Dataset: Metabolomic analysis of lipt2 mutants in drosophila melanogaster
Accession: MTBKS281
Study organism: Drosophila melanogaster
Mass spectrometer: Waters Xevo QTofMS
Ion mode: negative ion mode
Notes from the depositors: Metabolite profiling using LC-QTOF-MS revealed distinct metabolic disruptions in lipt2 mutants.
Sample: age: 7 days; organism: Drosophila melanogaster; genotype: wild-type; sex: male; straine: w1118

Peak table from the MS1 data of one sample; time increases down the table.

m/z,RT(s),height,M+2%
479.091,888,1.4e1,-
143.110,888,1.4e1,-
87.009,888,6.1e0,-
433.234,889,1.9e1,-
501.260,889,8.5e0,-
115.006,889,6.8e0,-
191.093,889,6.1e0,-
371.068,890,1.9e1,-
194.080,890,1.2e1,-
347.196,891,1.8e1,-
87.043,891,9.1e0,-
201.106,892,7.4e0,-
285.206,892,2.0e1,-
132.868,894,1.3e1,-
197.809,894,1.2e1,-
367.244,895,2.8e1,-
137.031,895,1.3e1,-
155.869,895,1.2e1,-
90.027,895,6.1e0,-
236.075,895,6.1e0,-
197.001,896,5.5e0,-
222.078,897,2.4e1,-
418.230,897,2.7e1,-
221.081,897,2.2e1,-
157.117,897,1.7e1,-
164.015,898,7.3e0,-
472.326,899,2.2e1,-
132.897,899,2.2e1,-
745.474,899,1.2e1,-
533.087,899,6.1e0,-
153.867,899,2.4e1,-
119.034,899,2.1e1,-
742.536,899,1.8e1,-
142.977,899,7.9e0,-
378.276,900,1.5e1,-
392.292,901,2.5e1,-
91.002,901,1.8e1,-
87.046,901,7.1e0,-
583.284,901,2.1e1,-
675.568,903,2.4e1,-
496.276,903,2.1e1,-
323.210,904,1.6e1,-
438.111,904,2.9e1,-
440.120,904,2.8e1,-
441.111,904,2.7e1,-
775.542,904,2.7e1,-
495.293,904,2.2e1,-
764.513,904,2.0e1,-
156.101,904,1.3e1,-
285.254,904,1.1e1,-
300.260,904,8.9e0,-
181.072,905,3.0e1,-
509.294,905,2.4e1,-
765.500,905,1.0e1,-
764.487,906,2.7e1,-
182.990,906,1.3e1,-
425.252,906,3.0e1,-
673.404,906,1.4e1,-
753.536,906,1.3e1,-
231.869,906,1.3e1,-
116.928,906,1.1e1,-
367.359,906,9.1e0,-
115.002,907,1.2e1,-
313.029,907,7.1e0,-
142.977,907,6.1e0,-
256.234,908,2.1e1,-
519.381,908,1.6e1,-
923.494,908,1.4e1,-
110.978,908,8.1e0,-
119.037,908,1.7e1,-
867.636,908,1.0e1,-
156.999,909,1.1e1,-
127.004,910,1.6e1,-
201.858,911,1.4e1,-
789.514,912,1.8e1,-
405.307,913,2.5e1,-
481.331,913,2.4e1,-
152.872,913,1.4e1,-
171.099,913,3.1e1,-
560.487,913,2.4e1,-
367.363,913,1.1e1,-
91.006,913,9.8e0,-
137.033,915,3.1e1,-
429.328,915,1.6e1,-
493.300,915,2.6e1,-
595.424,915,2.3e1,-
452.284,915,2.0e1,-
128.033,915,1.8e1,-
600.511,915,1.4e1,-
198.865,915,9.1e0,-
87.010,915,7.1e0,-
867.630,916,2.0e1,-
370.238,916,1.9e1,-
775.532,916,1.4e1,-
392.289,917,3.1e1,-
989.654,917,1.2e1,-
945.611,918,1.4e1,-
947.610,918,1.3e1,-
629.176,918,1.1e1,-
798.596,918,2.8e1,-
